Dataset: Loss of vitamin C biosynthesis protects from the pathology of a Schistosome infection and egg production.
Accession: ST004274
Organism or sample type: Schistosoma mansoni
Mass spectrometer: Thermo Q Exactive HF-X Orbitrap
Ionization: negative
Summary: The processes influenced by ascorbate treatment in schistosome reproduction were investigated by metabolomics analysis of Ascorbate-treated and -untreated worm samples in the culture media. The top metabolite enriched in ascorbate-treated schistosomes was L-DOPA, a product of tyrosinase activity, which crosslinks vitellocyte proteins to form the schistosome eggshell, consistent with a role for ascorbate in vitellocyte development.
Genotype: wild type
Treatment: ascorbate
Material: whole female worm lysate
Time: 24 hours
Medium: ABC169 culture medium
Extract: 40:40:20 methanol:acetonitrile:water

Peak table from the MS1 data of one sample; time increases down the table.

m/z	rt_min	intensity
166.975	10.77	1.8e6
463.999	10.77	4.6e5
174.947	10.77	1.6e5
325.520	10.77	1.5e5
463.986	10.77	1.0e5
78.959	10.79	1.6e6
479.973	10.79	2.0e5
165.015	10.79	1.6e5
485.981	10.79	1.4e5
652.047	10.79	1.4e5
94.993	10.79	1.2e5
114.056	10.81	2.3e6
101.061	10.81	2.1e6
165.059	10.81	2.4e5
304.061	10.82	9.5e4
94.981	10.84	2.2e6
281.972	10.84	3.7e5
482.961	10.86	1.8e6
402.995	10.86	4.5e5
371.974	10.86	3.4e5
504.943	10.86	1.9e5
191.014	10.88	1.0e6
564.952	10.88	4.0e5
251.962	10.88	3.2e5
240.977	10.88	1.0e5
520.917	10.88	1.0e5
293.997	10.90	1.6e6
191.024	10.90	7.6e5
191.013	10.90	4.8e5
155.004	10.90	2.8e5
295.993	10.90	2.6e5
191.031	10.90	1.7e5
225.424	10.90	1.6e5
119.011	10.90	1.5e5
110.987	10.90	1.2e5
88.040	10.92	2.3e6
190.970	10.92	1.2e6
191.067	10.92	6.7e5
191.028	10.92	2.7e5
310.966	10.92	2.0e5
191.010	10.92	1.7e5
273.023	10.92	1.4e5
372.971	10.94	1.3e6
179.014	10.94	1.2e6
201.026	10.94	7.4e5
154.966	10.94	5.0e5
147.030	10.94	4.3e5
174.993	10.94	2.7e5
217.016	10.94	2.6e5
275.008	10.94	1.7e5
228.976	10.94	1.4e5
184.986	10.94	1.1e5
273.010	10.96	8.1e5
168.999	10.96	7.3e5
213.002	10.96	4.3e5
112.012	10.96	4.0e5
111.030	10.96	1.4e5
114.980	10.96	1.2e5
281.480	10.98	4.0e5
295.005	10.98	2.5e5
310.979	10.98	2.5e5
225.422	10.98	1.8e5
405.029	10.98	1.8e5
308.978	10.98	1.5e5
427.010	10.98	1.1e5
503.959	10.98	1.1e5
255.309	10.98	1.0e5
288.988	10.98	9.3e4
87.009	11.00	1.4e6
481.977	11.00	7.3e5
290.968	11.00	3.2e5
402.011	11.00	2.2e5
171.066	11.00	1.8e5
306.961	11.00	1.7e5
232.988	11.00	1.2e5
563.968	11.00	9.5e4
173.009	11.02	2.6e6
101.061	11.02	2.0e6
190.972	11.02	1.3e6
193.026	11.02	1.7e5
164.981	11.04	2.3e5
114.936	11.05	1.1e5
131.082	11.07	1.3e6
213.086	11.07	1.3e5
179.014	11.09	1.3e6
87.009	11.11	1.0e6
744.083	11.11	9.2e4
129.019	11.13	2.3e6
156.991	11.13	1.5e6
241.012	11.13	3.7e5
371.538	11.13	2.5e5
165.015	11.13	1.7e5
122.022	11.13	1.6e5
258.921	11.15	1.9e5
142.996	11.17	1.5e5
85.029	11.19	1.4e6
129.022	11.19	9.6e4
458.948	11.19	9.4e4
376.945	11.21	3.7e5
156.895	11.21	2.2e5
161.894	11.21	1.3e5
411.888	11.21	1.1e5
442.974	11.21	9.8e4
255.158	11.21	9.4e4
360.971	11.23	9.4e5
238.870	11.23	5.3e5
237.871	11.23	5.2e5
162.893	11.23	4.2e5
242.873	11.23	3.1e5
236.871	11.23	3.1e5
239.871	11.23	2.7e5
160.893	11.23	2.2e5
414.887	11.23	1.9e5
202.943	11.23	1.5e5
130.023	11.23	1.0e5
240.871	11.25	7.4e5
234.872	11.25	4.7e5
164.980	11.25	3.1e5
165.060	11.25	2.2e5
159.894	11.25	2.1e5
120.035	11.25	1.9e5
164.895	11.25	1.5e5
408.889	11.25	1.4e5
158.893	11.25	1.3e5
412.886	11.25	1.2e5
318.899	11.25	9.4e4
156.991	11.27	1.5e6
475.168	11.27	1.2e5
179.014	11.29	1.6e6
98.967	11.29	9.3e4
165.058	11.30	2.9e5
175.025	11.30	1.5e5
191.015	11.30	1.1e5
165.015	11.32	1.9e5
119.059	11.32	1.4e5
116.928	11.34	2.4e6
101.061	11.34	1.9e6
376.100	11.34	9.7e4
93.035	11.36	1.7e5
94.981	11.38	2.2e6
165.059	11.38	3.5e5
368.999	11.38	2.5e5
166.023	11.40	2.5e6
94.981	11.40	2.1e6
485.199	11.42	1.4e6
121.005	11.42	1.2e5
567.202	11.42	1.0e5
89.026	11.44	1.7e5
191.022	11.48	5.5e5
179.014	11.50	2.0e6
114.056	11.50	1.7e6
302.482	11.50	1.8e5
559.940	11.50	1.5e5
132.982	11.50	1.3e5
339.200	11.50	1.0e5
101.061	11.52	2.0e6
301.483	11.52	8.6e5
543.953	11.52	3.2e5
255.237	11.52	2.9e5
272.472	11.52	1.5e5
94.981	11.54	2.2e6
271.473	11.54	8.8e5
442.017	11.54	7.6e5
603.974	11.54	4.0e5
543.965	11.54	3.6e5
165.015	11.54	1.7e5
190.971	11.54	1.5e5
316.890	11.55	1.3e5
565.947	11.55	1.2e5
523.988	11.57	1.4e5
625.956	11.57	9.2e4
158.970	11.59	1.4e5
323.146	11.61	2.1e5
156.991	11.63	1.4e6
230.530	11.63	2.6e5
462.067	11.65	3.3e5
94.994	11.65	1.8e5
76.970	11.65	1.7e5
101.061	11.67	1.9e6
89.026	11.67	2.0e5
147.030	11.69	1.8e5
270.889	11.69	1.6e5
264.945	11.71	3.9e5
165.024	11.71	1.9e5
172.830	11.71	9.5e4
166.023	11.73	2.4e6
134.895	11.73	1.5e6
156.991	11.73	1.5e6
181.009	11.75	2.1e5
194.856	11.75	1.4e5
329.030	11.75	1.0e5
116.905	11.75	9.2e4
194.908	11.77	4.3e5
216.854	11.77	2.5e5
135.895	11.77	1.8e5
194.956	11.77	1.6e5
491.163	11.77	1.5e5
318.512	11.77	1.0e5
272.883	11.79	2.6e6
195.906	11.79	2.4e6
134.895	11.79	1.7e6
94.993	11.79	2.1e5
176.895	11.79	1.1e5
179.014	11.81	2.3e6
579.027	11.81	2.3e5
170.833	11.81	1.3e5
116.905	11.81	1.1e5
273.883	11.82	5.3e5
165.057	11.82	2.5e5
194.855	11.82	1.7e5
246.981	11.82	1.2e5
194.957	11.84	1.3e5
134.895	11.86	1.2e6
274.880	11.86	2.2e5
350.861	11.86	2.0e5
168.836	11.86	9.8e4
179.014	11.88	2.3e6
116.972	11.88	1.6e5
156.991	11.90	1.5e6
165.024	11.92	1.7e5
99.009	11.94	2.1e5
166.023	11.96	2.7e6
179.014	11.96	2.4e6
114.056	11.98	1.3e6
165.023	11.98	3.0e5
165.022	11.98	2.7e5
94.981	12.00	2.3e6
121.054	12.00	1.1e5
137.036	12.00	1.0e5
165.015	12.02	2.6e5
210.932	12.02	2.2e5
164.980	12.04	3.8e5
88.042	12.04	1.2e5
121.005	12.04	1.1e5
319.063	12.04	1.1e5
94.981	12.07	2.2e6
388.945	12.07	2.3e5
176.895	12.07	1.4e5
128.035	12.09	2.0e6
165.058	12.09	3.9e5
145.130	12.09	2.0e5
146.101	12.11	9.3e5
203.057	12.11	2.5e5
185.082	12.11	1.0e5
457.020	12.11	9.9e4
155.065	12.11	9.9e4
313.186	12.13	7.2e5
157.087	12.13	3.3e5
316.890	12.13	1.3e5
132.900	12.15	2.0e5
243.075	12.15	1.7e5
216.854	12.15	1.7e5
119.011	12.15	1.3e5
185.091	12.15	1.2e5
287.110	12.15	9.4e4
121.055	12.15	9.2e4
115.921	12.17	6.8e5
118.927	12.17	3.3e5
245.023	12.17	1.9e5
137.892	12.17	1.3e5
255.225	12.17	1.1e5
349.040	12.17	1.0e5
192.911	12.19	1.1e6
114.934	12.19	6.0e5
196.905	12.19	3.3e5
165.015	12.19	2.6e5
253.988	12.19	1.6e5
145.094	12.19	9.8e4
238.913	12.19	9.6e4
179.056	12.21	1.7e6
117.929	12.21	1.6e6
136.892	12.21	1.3e6
155.004	12.21	2.6e5
314.189	12.21	1.2e5
158.939	12.21	1.2e5
273.883	12.23	5.4e5
119.011	12.23	1.8e5
255.157	12.23	1.1e5
117.929	12.25	1.5e6
196.903	12.25	4.8e5
135.895	12.25	4.1e5
196.910	12.25	3.2e5
164.980	12.25	3.1e5
274.880	12.25	1.9e5
176.895	12.25	1.6e5
270.889	12.25	1.5e5
132.923	12.25	1.4e5
198.954	12.25	1.0e5
94.981	12.27	1.9e6
101.061	12.27	1.9e6
227.101	12.29	6.0e5
145.101	12.29	2.3e5
99.926	12.29	2.3e5
145.101	12.29	1.6e5
145.087	12.29	9.3e4
264.945	12.30	3.1e5
180.059	12.30	1.9e5
195.910	12.30	1.6e5
197.903	12.30	9.5e4
165.059	12.32	2.7e5
144.975	12.32	1.3e5
126.056	12.32	1.2e5
94.993	12.34	2.3e5
119.032	12.34	1.1e5
173.104	12.36	2.3e6
165.016	12.36	1.4e5
154.051	12.36	9.4e4
191.020	12.38	1.7e6
165.059	12.38	3.0e5
95.025	12.38	1.4e5
166.023	12.40	2.8e6
89.024	12.40	2.5e6
164.980	12.40	3.5e5
225.425	12.40	1.3e5
121.005	12.40	1.2e5
165.023	12.42	2.0e5
176.895	12.42	1.3e5
114.056	12.44	1.2e6
162.982	12.44	1.7e5
165.058	12.46	2.7e5
327.181	12.46	1.0e5
128.035	12.48	1.9e6
341.192	12.48	2.6e5
112.937	12.48	2.4e5
165.025	12.48	1.9e5
309.171	12.48	1.2e5
101.061	12.50	1.9e6
232.979	12.50	2.8e5
195.086	12.51	2.3e5
178.060	12.51	1.7e5
337.111	12.51	1.0e5
131.083	12.53	2.6e6
255.108	12.53	1.0e6
369.198	12.53	6.2e5
285.271	12.53	1.3e5
166.023	12.55	2.3e6
94.981	12.55	2.0e6
164.980	12.55	3.3e5
231.063	12.55	2.7e5
156.078	12.55	2.3e5
156.999	12.55	2.0e5
174.101	12.55	2.0e5
154.947	12.57	4.4e5
293.063	12.57	1.4e5
293.176	12.57	9.4e4
89.024	12.59	2.8e6
94.981	12.59	2.0e6
255.237	12.59	2.8e5
271.082	12.59	1.8e5
485.026	12.59	1.5e5
385.172	12.59	1.2e5
173.109	12.59	1.1e5
173.100	12.61	1.1e5
173.957	12.63	2.0e5
172.958	12.65	1.9e6
165.015	12.65	2.7e5
235.954	12.65	1.3e5
233.060	12.65	1.0e5
326.111	12.67	1.9e5
99.009	12.67	1.6e5
224.166	12.69	1.9e5
277.090	12.69	1.0e5
156.991	12.71	1.5e6
164.980	12.71	3.6e5
174.955	12.72	1.4e5
119.032	12.72	9.7e4
223.029	12.76	1.0e5
94.981	12.78	2.1e6
89.024	12.80	2.6e6
164.981	12.80	2.6e5
119.011	12.80	1.2e5
94.994	12.82	2.6e5
165.023	12.82	2.2e5
165.005	12.82	9.7e4
101.061	12.86	1.9e6
89.026	12.86	1.6e5
165.059	12.88	3.9e5
94.981	12.90	2.1e6
158.989	12.92	1.6e5
165.015	12.94	2.8e5
165.016	12.94	1.9e5
76.970	12.94	1.5e5
194.910	12.97	1.4e5
194.909	12.99	2.3e5
156.991	13.01	1.7e6
137.003	13.01	1.4e6
156.005	13.01	1.6e5
101.024	13.03	1.4e6
165.059	13.03	4.5e5
114.936	13.03	1.3e5
165.023	13.05	3.0e5
264.945	13.05	1.6e5
147.030	13.07	9.5e4
122.033	13.09	6.0e5
164.980	13.09	3.7e5
166.023	13.11	2.7e6
101.061	13.11	1.7e6
232.925	13.19	2.0e5
156.991	13.21	1.7e6
165.058	13.21	3.7e5
